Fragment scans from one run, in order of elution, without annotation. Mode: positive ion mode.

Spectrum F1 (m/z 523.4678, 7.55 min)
95.069 18
99.041 17
109.099 12
216.922 10
366.192 11
415.930 16
509.424 3
523.466 100

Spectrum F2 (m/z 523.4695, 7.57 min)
151.149 16
246.014 12
318.145 5
346.802 8
357.857 11
441.026 13
458.964 7
521.360 8
521.488 10
523.476 100

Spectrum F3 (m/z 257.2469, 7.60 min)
97.062 21
103.070 16
125.132 24
149.132 25
257.250 100

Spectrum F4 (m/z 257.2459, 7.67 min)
117.097 16
131.108 11
163.144 10
257.243 100

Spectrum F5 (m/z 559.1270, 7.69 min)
248.090 11
292.264 12
359.238 18
372.109 18
374.094 7
423.901 4
459.291 22
496.037 13
513.400 18
557.288 17
557.381 9
559.132 100

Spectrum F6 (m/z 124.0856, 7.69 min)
115.944 5
124.087 100

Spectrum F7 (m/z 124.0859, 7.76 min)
124.011 24
124.039 13
124.085 100
124.125 11

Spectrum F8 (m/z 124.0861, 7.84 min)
105.950 6
124.086 100

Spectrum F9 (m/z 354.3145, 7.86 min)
77.005 20
151.076 27
211.190 21
230.139 15
289.259 19
293.163 12
313.291 29
331.300 100
332.301 33
349.291 17
352.199 25
354.317 45

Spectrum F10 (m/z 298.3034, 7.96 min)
110.103 18
156.949 25
196.094 18
199.864 18
228.239 22
239.235 9
252.883 23
256.188 21
256.260 100
257.261 46

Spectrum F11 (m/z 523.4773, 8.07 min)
81.066 61
109.097 93
196.860 34
283.148 30
324.976 100
453.171 50

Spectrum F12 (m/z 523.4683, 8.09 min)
109.099 27
339.211 6
350.868 7
355.035 7
355.952 7
371.913 8
467.384 7
521.430 3
523.470 100

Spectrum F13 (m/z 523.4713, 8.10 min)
97.092 12
109.102 17
132.945 15
137.128 10
262.946 6
267.949 14
296.982 8
388.803 6
523.471 100

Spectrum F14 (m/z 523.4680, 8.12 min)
235.230 7
381.285 5
409.020 5
441.061 6
523.472 100

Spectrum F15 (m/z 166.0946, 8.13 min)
124.066 19
124.083 26
149.085 24
156.991 12
166.093 100

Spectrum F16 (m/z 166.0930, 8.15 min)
165.065 15
165.083 22
165.111 36
166.104 100

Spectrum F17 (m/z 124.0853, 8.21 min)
116.975 8
124.085 100

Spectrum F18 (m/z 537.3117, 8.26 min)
97.094 6
209.057 7
247.169 8
254.240 5
282.273 5
310.130 5
491.519 3
537.310 100

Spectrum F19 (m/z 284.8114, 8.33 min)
89.059 89
107.969 62
115.073 56
129.095 63
181.192 100
201.190 81
235.889 48
279.909 52

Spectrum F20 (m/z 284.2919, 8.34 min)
216.922 16
243.142 8
248.240 41
261.897 16
262.935 5
266.147 13
268.197 9
281.085 11
284.289 100

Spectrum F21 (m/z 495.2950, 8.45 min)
162.907 12
178.151 9
216.926 8
262.172 10
262.840 8
267.117 9
361.232 5
378.822 5
451.232 5
475.323 5
492.361 7
493.217 11
493.546 6
495.295 100

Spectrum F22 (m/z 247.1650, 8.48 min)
124.086 100
125.081 16
189.107 8
206.139 6
247.169 54

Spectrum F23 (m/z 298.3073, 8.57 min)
140.082 70
184.884 41
215.884 100
235.896 88
296.153 46

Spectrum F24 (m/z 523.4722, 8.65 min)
187.022 5
250.858 20
319.209 10
354.201 26
363.783 10
385.195 18
485.060 15
496.828 21
523.472 100

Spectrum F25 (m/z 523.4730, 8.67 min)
190.909 17
208.905 11
284.813 21
290.837 8
402.783 11
461.363 15
478.966 13
520.541 13
523.472 100

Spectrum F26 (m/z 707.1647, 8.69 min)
87.041 16
107.963 15
286.015 12
300.058 13
371.791 14
382.897 12
417.225 15
429.857 13
447.099 17
536.898 22
682.026 18
704.206 12
705.586 14
707.165 100

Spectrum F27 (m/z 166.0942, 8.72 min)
124.087 18
148.055 8
166.093 100

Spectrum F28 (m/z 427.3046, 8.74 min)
169.047 13
175.035 21
241.104 21
284.804 11
307.112 21
410.399 13
427.307 100

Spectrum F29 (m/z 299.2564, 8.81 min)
239.196 9
275.254 11
281.166 10
299.253 100

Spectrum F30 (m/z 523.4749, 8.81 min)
95.084 10
109.108 21
133.097 13
296.163 16
313.171 12
322.801 8
341.245 11
357.200 11
462.237 14
521.329 15
523.469 100

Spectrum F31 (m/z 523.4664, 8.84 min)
95.074 10
109.097 10
199.060 7
207.209 9
223.118 5
224.082 9
275.938 4
295.151 7
432.756 7
520.335 7
521.514 7
523.466 100

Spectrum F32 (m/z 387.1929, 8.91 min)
80.948 45
180.875 41
219.083 41
220.869 16
297.168 32
346.111 18
385.255 100

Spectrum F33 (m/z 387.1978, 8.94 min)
199.015 7
284.825 22
340.768 17
341.191 20
344.209 14
385.253 38
387.201 100

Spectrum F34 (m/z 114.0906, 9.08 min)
92.392 32
114.089 100

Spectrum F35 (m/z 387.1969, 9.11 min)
269.951 25
271.148 18
325.175 22
342.141 12
385.246 24
387.196 100

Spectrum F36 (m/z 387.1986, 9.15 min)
82.942 11
181.121 14
258.134 7
303.934 9
329.322 9
357.880 14
367.219 9
385.201 5
385.257 8
385.301 13
387.198 100

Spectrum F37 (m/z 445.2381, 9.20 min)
163.072 22
185.153 25
248.147 15
399.223 14
425.243 14
443.357 11
445.242 100

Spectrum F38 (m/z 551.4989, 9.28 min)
110.108 8
111.119 11
204.101 8
218.957 9
235.241 11
285.283 8
359.025 7
551.507 100

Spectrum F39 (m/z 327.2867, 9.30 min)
95.082 12
123.118 8
152.151 6
181.157 6
258.127 9
261.898 6
270.277 5
284.915 9
325.262 9
327.287 100

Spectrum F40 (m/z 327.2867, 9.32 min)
95.084 7
118.965 5
123.121 9
153.132 6
270.273 8
286.898 6
327.290 100

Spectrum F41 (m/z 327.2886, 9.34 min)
203.153 11
210.877 38
262.906 48
263.887 71
279.892 18
282.281 35
327.291 100

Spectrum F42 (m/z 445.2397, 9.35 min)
183.062 27
198.992 13
276.055 10
278.817 20
427.395 8
429.100 15
441.503 4
445.242 100

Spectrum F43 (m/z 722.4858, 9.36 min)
327.076 17
383.136 14
439.206 38
495.262 66
551.326 32
551.515 23
552.325 14
552.504 18
607.382 24
608.410 14
663.448 100
664.460 41
665.459 19
685.434 37

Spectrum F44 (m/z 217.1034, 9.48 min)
161.014 11
166.968 13
171.111 10
217.102 100

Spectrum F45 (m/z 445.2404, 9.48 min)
117.091 12
157.082 14
209.153 13
236.138 12
341.191 9
359.025 11
360.026 12
399.236 17
419.968 9
442.236 10
443.330 6
445.239 100

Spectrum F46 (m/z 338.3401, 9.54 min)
165.099 68
169.158 39
170.154 68
282.268 100
296.304 52
321.315 73

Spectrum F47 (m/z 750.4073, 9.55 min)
311.018 4
315.059 4
331.149 4
441.323 4
471.147 4
489.155 4
643.429 4
693.347 14
694.346 10
695.337 10
709.378 100
710.372 38
711.376 52
712.386 16

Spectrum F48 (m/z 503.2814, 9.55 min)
173.067 16
183.205 12
333.805 7
334.990 11
457.273 11
458.266 8
501.298 7
503.279 100

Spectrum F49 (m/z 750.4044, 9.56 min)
215.146 4
333.059 4
473.161 4
487.176 4
631.437 6
653.320 5
693.359 12
694.349 6
695.364 8
696.353 5
709.382 100
710.384 43
711.377 38
712.375 12

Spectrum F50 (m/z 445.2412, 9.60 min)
99.041 11
107.962 16
133.970 24
277.031 11
344.002 11
386.162 11
398.823 18
399.234 13
401.237 14
425.073 19
443.225 16
445.236 100

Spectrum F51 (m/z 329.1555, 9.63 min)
170.087 17
187.088 13
245.878 20
251.085 20
265.893 20
270.278 17
281.906 17
286.903 5
288.047 9
329.152 100

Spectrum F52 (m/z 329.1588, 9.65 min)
253.911 13
264.795 17
270.095 18
270.286 23
271.278 22
281.899 15
327.261 19
329.157 100

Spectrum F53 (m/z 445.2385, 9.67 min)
107.966 17
129.989 16
240.089 18
248.144 17
275.124 11
279.193 11
359.038 22
385.168 17
399.223 20
400.254 20
404.984 12
431.080 11
443.272 23
445.238 100

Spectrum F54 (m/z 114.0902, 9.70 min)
114.011 14
114.032 15
114.091 100

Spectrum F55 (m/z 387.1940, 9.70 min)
200.037 21
226.953 19
237.110 21
339.342 20
342.917 8
345.064 16
385.140 18
385.184 17
385.237 31
385.299 6
387.194 100

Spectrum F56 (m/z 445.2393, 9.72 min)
107.965 23
109.064 10
147.036 12
199.096 10
283.014 10
313.137 12
341.170 10
359.261 9
399.232 37
406.005 15
443.307 10
445.239 100

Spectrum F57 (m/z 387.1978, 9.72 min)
123.075 19
270.141 21
299.153 18
340.417 5
350.044 10
385.214 20
385.248 19
387.196 100

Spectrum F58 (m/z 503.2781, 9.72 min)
109.104 22
125.128 17
179.025 11
201.003 16
205.098 16
335.238 10
337.126 14
355.961 12
399.228 13
419.109 13
457.246 11
501.227 16
501.327 27
503.280 100

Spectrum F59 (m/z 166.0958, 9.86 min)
80.948 5
123.088 6
124.086 34
125.065 11
166.093 100

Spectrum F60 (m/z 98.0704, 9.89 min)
97.073 15
98.071 100
98.094 10

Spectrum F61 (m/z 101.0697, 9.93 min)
100.111 20
101.070 100
101.105 5

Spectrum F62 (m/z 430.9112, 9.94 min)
158.961 8
160.102 4
175.036 19
226.952 100
238.916 11
246.846 5
270.869 7
289.266 8
362.938 8
363.923 7
371.792 6
426.037 10

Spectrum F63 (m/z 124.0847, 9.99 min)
84.959 3
99.947 12
113.959 7
115.962 43
116.953 12
124.087 100

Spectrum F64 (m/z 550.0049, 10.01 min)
115.962 94
117.960 46
133.964 44
166.923 41
227.918 43
291.947 41
320.930 44
321.919 52
433.936 41
488.832 45
508.825 42
527.987 100
531.452 44
543.955 40

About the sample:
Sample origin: Staphylococcus aureus
Acquired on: maXis
Extract: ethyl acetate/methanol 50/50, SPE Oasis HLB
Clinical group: atopic dermatitis
Material: bacterial isolate extract
Project: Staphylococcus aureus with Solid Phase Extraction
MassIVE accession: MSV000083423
